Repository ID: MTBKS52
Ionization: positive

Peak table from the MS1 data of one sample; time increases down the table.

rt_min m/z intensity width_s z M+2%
6.41 112.965 8.1e0 3 - -
6.42 186.959 3.5e1 18 - -
6.42 100.507 9.1e0 3 - -
6.43 112.521 4.1e0 4 - -
6.44 102.095 2.1e1 11 - -
6.44 110.019 1.6e1 6 - -
6.47 169.980 1.4e1 5 - -
6.49 100.511 1.2e1 5 - -
6.49 1461.685 7.1e0 3 - -
6.49 182.982 2.4e1 5 - -
6.51 236.944 7.1e0 9 - -
6.52 110.022 1.7e1 5 - -
6.52 111.517 9.1e0 5 - -
6.54 107.077 6.1e0 3 - -
6.55 112.521 6.1e0 4 - -
6.55 110.523 5.1e0 5 - -
6.55 102.033 4.1e0 5 - -
6.55 126.955 6.1e0 4 - -
6.56 143.958 9.6e0 8 - -
6.56 116.977 3.0e0 5 - -
6.57 171.991 1.0e1 4 - -
6.58 102.092 2.4e1 4 - -
6.58 101.072 6.1e0 2 - -
6.58 139.029 5.1e0 5 - -
6.59 111.986 2.7e1 5 - -
6.59 114.971 9.1e0 6 - -
6.60 800.280 9.1e0 5 - -
6.60 112.954 6.1e0 5 - -
6.60 764.422 6.1e0 2 - -
6.60 550.311 6.1e0 4 - -
6.60 183.988 4.1e0 4 - -
6.61 182.989 1.9e1 4 - -
6.61 139.991 1.0e1 5 - -
6.62 156.972 1.5e1 5 - -
6.63 117.969 5.1e0 8 - -
6.63 131.973 4.1e0 4 - -
6.64 185.990 1.7e1 5 - -
6.64 169.978 1.1e1 7 - -
6.64 301.258 4.1e0 3 - -
6.65 113.015 4.1e0 3 - -
6.66 114.976 8.1e0 5 - -
6.66 115.968 1.4e1 11 - -
6.66 139.969 1.0e1 5 - -
6.67 131.965 6.1e0 4 - -
6.69 102.092 2.3e1 8 - -
6.69 143.962 1.2e1 7 - -
6.71 149.031 4.1e0 6 - -
6.71 111.986 2.6e1 7 - -
6.71 158.001 1.4e1 9 - -
6.71 159.967 1.2e1 6 - -
6.73 117.962 8.1e0 9 - -
6.74 186.962 3.4e1 5 - -
6.74 182.986 2.0e1 3 - -
6.74 114.970 1.0e1 2 - -
6.75 100.011 6.1e0 5 - -
6.77 102.095 2.2e1 12 - -
6.77 142.966 1.1e1 9 - -
6.78 117.934 4.1e0 5 - -
6.80 154.999 3.3e1 9 - -
6.80 115.966 1.5e1 6 - -
6.80 114.977 1.1e1 7 - -
6.80 144.983 6.1e0 5 - -
6.82 145.932 9.4e0 8 - -
6.82 102.128 4.8e0 2 - -
6.82 391.306 6.1e0 3 - -
6.83 241.898 1.2e1 5 - -
6.83 113.019 5.9e0 4 - -
6.84 139.026 4.0e0 4 - -
6.85 111.522 9.8e0 10 - -
6.86 139.965 9.1e0 8 - -
6.88 100.015 3.0e0 7 - -
6.88 114.080 3.0e0 4 - -
6.88 169.978 1.4e1 4 - -
6.93 110.019 2.2e1 24 - -
6.93 130.008 1.3e1 5 - -
6.93 100.010 4.1e0 4 - -
6.94 100.511 1.5e1 35 - -
6.95 303.877 7.1e0 5 - -
6.95 125.970 5.1e0 3 - -
6.96 110.521 4.1e0 6 - -
6.97 186.960 2.5e1 3 - -
6.97 169.980 1.9e1 4 - -
6.98 111.985 1.8e1 10 - -
6.98 111.518 7.1e0 4 - -
6.99 115.969 1.5e1 3 - -
6.99 112.955 1.1e1 5 - -
6.99 184.987 6.1e0 3 - -
7.00 185.983 1.6e1 5 - -
7.00 114.975 1.1e1 6 - -
7.00 142.961 8.2e0 4 - -
7.01 112.018 3.7e1 49 - -
7.02 143.963 1.0e1 4 - -
7.02 112.518 9.1e0 7 - -
7.03 102.095 2.1e1 22 - -
7.03 159.974 1.1e1 4 - -
7.03 149.960 4.6e0 6 - -
7.04 258.890 1.2e1 6 - -
7.04 155.001 3.1e1 8 - -
7.04 102.014 5.1e0 6 - -
7.05 110.521 6.1e0 3 - -
7.07 182.983 2.5e1 9 - -
7.07 201.009 2.1e1 7 - -
7.08 528.153 3.2e1 6 - -
7.08 111.979 1.7e1 4 - -
7.08 156.969 8.1e0 4 - -
7.09 139.962 6.1e0 8 - -
7.12 257.194 3.0e1 4 - -
7.13 149.137 4.3e1 4 - -
7.13 360.280 3.8e1 4 - -
7.14 266.061 3.9e1 4 - -
7.14 352.226 3.6e1 4 - -
7.14 159.127 2.2e1 3 - -
7.14 235.177 1.5e1 6 - -
7.15 163.043 1.6e1 6 - -
7.15 182.983 2.0e1 3 - -
7.15 112.023 1.8e1 4 - -
7.15 145.925 6.7e0 5 - -
7.15 184.999 5.1e0 5 - -
7.18 102.092 1.8e1 6 - -
7.19 112.517 4.1e0 5 - -
7.20 201.013 1.7e1 6 - -
7.20 159.970 1.1e1 4 - -
7.20 167.154 4.1e0 4 - -
7.20 365.144 1.9e1 3 - -
7.20 385.158 1.7e1 4 - -
7.20 676.248 4.1e0 4 - -
7.21 268.097 6.1e0 3 - -
7.21 391.155 5.1e0 4 - -
7.21 1461.638 4.1e0 4 - -
7.23 133.096 7.8e0 2 - -
7.24 155.003 2.9e1 7 - -
7.24 275.899 5.1e0 5 - -
7.25 111.524 9.8e0 7 - -
7.25 676.282 4.1e0 5 - -
7.26 528.159 2.0e1 5 - -
7.26 258.892 1.0e1 6 - -
7.26 159.965 8.1e0 4 - -
7.27 102.131 5.1e0 3 - -
7.28 115.966 1.6e1 19 - -
7.31 112.963 1.2e1 7 - -
7.32 241.892 1.4e1 4 - -
7.33 142.970 1.2e1 3 - -
7.35 137.965 4.2e0 5 - -
7.36 130.972 4.3e1 6 - -
7.36 110.018 2.3e1 7 - -
7.36 158.004 1.5e1 3 - -
7.36 129.952 4.1e0 2 - -
7.37 110.023 2.2e1 6 - -
7.37 112.021 2.7e1 3 - -
7.39 112.987 6.2e0 3 - -
7.39 125.980 4.1e0 4 - -
7.40 186.964 3.5e1 3 - -
7.41 185.987 1.6e1 5 - -
7.42 142.970 9.1e0 4 - -
7.42 102.014 4.8e0 5 - -
7.42 201.013 2.5e1 13 - -
7.42 126.960 9.1e0 6 - -
7.42 116.982 3.0e0 4 - -
7.44 114.972 1.2e1 4 - -
7.44 100.015 7.1e0 3 - -
7.45 169.984 1.4e1 7 - -
7.45 112.521 9.1e0 4 - -
7.45 102.031 5.1e0 4 - -
7.46 111.985 1.4e1 6 - -
7.47 100.508 1.3e1 9 - -
7.47 101.508 4.1e0 4 - -
7.47 111.960 3.0e0 5 - -
7.48 165.130 2.4e1 10 - -
7.48 147.121 2.0e1 5 - -
7.48 102.092 1.8e1 8 - -
7.48 211.135 7.1e0 4 - -
7.48 178.998 4.1e0 4 - -
7.48 130.971 4.3e1 5 - -
7.48 186.961 2.9e1 5 - -
7.48 101.010 5.1e0 4 - -
7.49 155.002 3.2e1 8 - -
7.49 111.960 3.0e0 5 - -
7.50 127.974 5.1e0 4 - -
7.51 143.957 1.1e1 5 - -
7.53 123.122 7.1e0 7 - -
7.53 151.115 1.1e1 6 - -
7.54 125.099 6.5e0 7 - -
7.54 330.257 5.1e0 5 - -
7.55 159.119 2.6e1 5 - -
7.56 167.149 1.6e1 4 - -
7.56 719.385 1.2e1 3 - -
7.56 102.129 6.5e0 5 - -
7.57 177.132 2.8e1 7 - -
7.57 133.105 1.4e1 4 - -
7.57 426.186 1.3e1 5 - -
7.58 186.961 3.0e1 6 - -
7.58 612.288 1.8e1 5 1 -
7.58 115.969 1.6e1 4 - -
7.58 308.105 1.5e1 4 - -
7.58 111.983 1.4e1 3 - -
7.59 113.016 1.1e1 8 - -
7.60 201.017 1.9e1 3 - -
7.63 100.512 1.2e1 8 - -
7.64 121.105 1.4e1 6 - -
7.64 119.092 1.3e1 5 - -
7.64 130.012 6.1e0 3 - -
7.64 467.269 1.1e1 3 - -
7.65 237.149 2.0e1 4 - -
7.65 135.118 1.8e1 6 - -
7.65 407.174 5.1e0 4 - -
7.66 180.146 2.6e1 6 - -
7.66 389.166 1.1e1 3 - -
7.66 185.156 4.1e0 5 - -
7.66 750.289 4.1e0 3 - -
7.67 133.101 2.0e1 4 - -
7.68 102.094 2.2e1 10 - -
7.69 105.071 6.8e0 3 - -
7.69 147.115 4.1e0 5 - -
7.70 137.138 1.2e1 8 - -
7.70 239.064 8.1e0 3 - -
7.70 139.987 1.9e1 4 - -
7.71 110.022 1.7e1 7 - -
7.71 328.141 6.2e0 5 - -
7.72 186.960 2.9e1 6 - -
7.72 184.988 9.1e0 3 - -
7.72 123.089 4.1e0 2 - -
7.73 485.287 7.0e0 5 - -
7.74 482.231 2.2e1 2 - -
7.74 169.982 1.5e1 6 - -
7.74 129.954 5.1e0 3 - -
7.75 130.005 6.5e0 6 - -
7.75 124.955 3.0e0 4 - -
7.75 112.959 1.3e1 5 - -
7.75 145.936 1.0e1 3 - -
7.76 113.021 9.1e0 3 - -
7.77 158.000 1.1e1 3 - -
7.78 112.966 1.0e1 5 - -
7.79 237.157 4.1e0 5 - -
7.80 109.112 4.1e0 4 - -
7.80 124.962 3.0e0 5 - -
7.81 102.094 1.8e1 8 - -
7.81 140.991 8.6e0 3 - -
7.81 113.015 8.1e0 9 - -
7.81 126.958 8.1e0 4 - -
7.81 130.970 3.9e1 18 - -
7.81 155.000 3.5e1 16 - -
7.83 143.965 1.2e1 5 - -
7.83 114.968 8.1e0 2 - -
7.83 171.146 6.1e0 4 - -
7.83 100.956 3.5e0 4 - -
7.84 147.972 6.1e0 5 - -
7.85 100.511 1.9e1 16 - -
7.85 111.987 1.7e1 5 - -
7.85 112.522 5.8e0 6 - -
7.86 275.893 4.1e0 3 - -
7.86 111.520 1.2e1 10 - -
7.86 112.518 9.1e0 3 - -
7.86 467.265 7.1e0 4 - -
7.87 130.010 6.5e0 7 - -
7.88 182.984 2.7e1 8 - -
7.88 241.887 1.1e1 5 - -
7.88 156.010 5.1e0 5 - -
7.88 100.009 4.4e0 4 - -
7.89 155.003 3.0e1 8 - -
7.89 165.985 6.4e0 4 - -
7.90 602.364 1.2e1 4 - -
7.90 102.014 7.1e0 6 - -
7.91 100.509 1.5e1 3 - -
7.91 249.063 7.1e0 5 - -
7.92 547.288 1.0e1 4 - -
7.92 127.963 3.0e0 4 - -
7.92 182.988 2.9e1 3 - -
7.93 184.990 1.1e1 4 - -
7.93 299.236 9.9e0 5 - -
7.97 567.304 2.1e1 3 - -
7.97 114.975 8.1e0 6 - -
7.97 680.317 6.1e0 5 - -
7.97 129.952 4.1e0 5 - -
7.97 186.959 3.7e1 6 - -
7.97 182.987 2.7e1 5 - -
7.97 139.989 1.8e1 8 - -
7.99 201.007 2.0e1 5 - -
8.00 130.014 7.1e0 3 - -
8.00 149.956 6.1e0 3 - -
8.01 116.976 5.1e0 6 - -
8.01 110.522 4.1e0 5 - -
8.01 551.308 4.1e0 5 - -
8.03 100.014 7.1e0 5 - -
8.03 113.019 7.0e0 7 - -
8.03 149.945 6.7e0 4 - -
8.03 607.350 5.1e0 4 - -
8.04 169.980 1.7e1 9 - -
8.06 185.986 1.3e1 6 - -
8.06 159.971 1.2e1 8 - -
8.06 165.993 5.1e0 4 - -
8.07 111.522 1.2e1 3 - -
8.07 171.999 1.2e1 5 - -
8.08 114.973 1.3e1 5 - -
8.09 102.093 2.0e1 10 - -
8.10 112.960 1.2e1 7 - -
8.10 213.901 5.1e0 4 - -
8.11 112.517 5.1e0 5 - -
8.12 111.525 1.2e1 4 - -
8.14 102.034 8.1e0 6 - -
8.14 204.976 4.1e0 2 - -
8.15 182.983 2.7e1 4 - -
8.15 258.903 6.1e0 4 - -
8.16 111.984 1.8e1 14 - -
8.16 485.283 8.5e0 5 - -
8.17 201.008 3.2e1 11 - -
8.17 116.974 4.1e0 5 - -
8.18 138.983 6.1e0 5 - -
8.18 243.880 5.1e0 4 - -
8.19 102.013 6.1e0 5 - -
8.19 101.071 9.8e0 3 - -
8.21 186.962 3.2e1 8 - -
8.21 149.023 4.3e0 5 - -
8.21 124.968 3.0e0 3 - -
8.22 182.986 2.7e1 6 - -
8.22 101.511 6.1e0 5 - -
8.23 1461.752 5.1e0 3 - -
8.24 139.991 1.8e1 7 - -
8.24 115.967 1.6e1 9 - -
8.24 117.959 1.2e1 3 - -
8.24 112.957 1.1e1 7 - -
8.24 113.018 8.8e0 8 - -
8.24 171.990 8.0e0 4 - -
8.24 165.988 6.1e0 5 - -
8.25 130.018 5.1e0 4 - -
8.25 158.000 1.3e1 7 - -
8.26 112.520 9.1e0 3 - -
8.26 147.970 7.1e0 3 - -
8.26 127.966 5.1e0 6 - -
8.27 143.958 1.2e1 4 - -
8.27 137.995 5.1e0 3 - -
8.28 149.964 5.1e0 5 - -
8.28 124.961 3.0e0 5 - -
8.30 111.987 1.8e1 5 - -
8.30 467.287 9.8e0 4 - -
8.30 259.901 4.1e0 4 - -
8.31 185.991 1.2e1 6 - -
8.33 100.509 1.9e1 18 - -
8.35 111.522 1.4e1 15 - -
8.35 184.984 1.3e1 10 - -
8.35 111.986 1.9e1 16 - -
8.36 139.989 2.3e1 7 - -
8.37 112.965 1.5e1 3 - -
8.37 275.887 4.1e0 3 - -
8.38 158.007 1.6e1 3 - -
8.38 126.965 8.1e0 5 - -
8.39 241.889 1.5e1 10 - -
8.39 143.965 1.2e1 5 - -
8.40 187.959 7.1e0 4 - -
8.40 165.984 5.7e0 6 - -
8.41 112.519 5.9e0 3 - -
8.41 102.096 1.7e1 6 - -
8.41 158.152 4.1e0 4 - -
8.41 101.017 4.1e0 3 - -
8.41 101.513 3.9e0 3 - -
8.42 128.952 3.6e1 5 - -
8.42 184.988 6.1e0 4 - -
8.42 110.526 4.1e0 7 - -
8.43 110.020 2.8e1 62 - -
8.43 139.989 1.7e1 4 - -
8.43 1461.338 3.0e0 5 - -
8.45 186.964 3.5e1 4 - -
8.46 117.941 5.9e0 5 - -
8.47 100.016 5.1e0 5 - -
8.48 144.988 6.1e0 4 - -
8.49 130.970 4.1e1 64 - -
8.50 140.995 7.1e0 4 - -
8.50 117.965 7.1e0 4 - -
8.50 102.013 5.1e0 4 - -
8.53 154.999 3.5e1 15 - -
8.53 110.522 4.7e0 3 - -
8.53 146.977 4.1e0 3 - -
8.54 110.517 6.1e0 3 - -
8.54 119.959 3.0e0 4 - -
8.55 140.958 3.3e0 4 - -
8.56 142.959 8.1e0 4 - -
8.57 102.093 1.9e1 7 - -
8.58 110.022 2.3e1 3 - -
8.58 149.967 4.1e0 3 - -
8.59 113.016 8.0e0 12 - -
8.60 258.885 7.1e0 4 - -
8.60 137.964 4.1e0 5 - -
8.61 139.990 1.6e1 4 - -
8.61 143.959 1.4e1 8 - -
8.61 185.988 1.0e1 3 - -
8.61 112.519 9.1e0 13 - -
8.61 102.511 4.1e0 5 - -
8.63 113.063 4.1e0 4 - -
8.64 201.012 2.0e1 12 - -
8.65 110.019 2.9e1 16 - -
8.65 100.020 5.2e0 3 - -
8.67 149.026 8.1e0 4 - -
8.67 140.990 8.1e0 4 - -
8.68 153.014 4.1e0 6 - -
8.68 184.987 1.4e1 10 - -
8.68 303.883 7.1e0 6 - -
8.69 241.884 1.7e1 12 - -
8.69 102.095 1.6e1 4 - -
8.70 112.522 8.1e0 5 - -
8.70 110.523 4.1e0 6 - -
8.71 128.036 3.0e0 5 - -
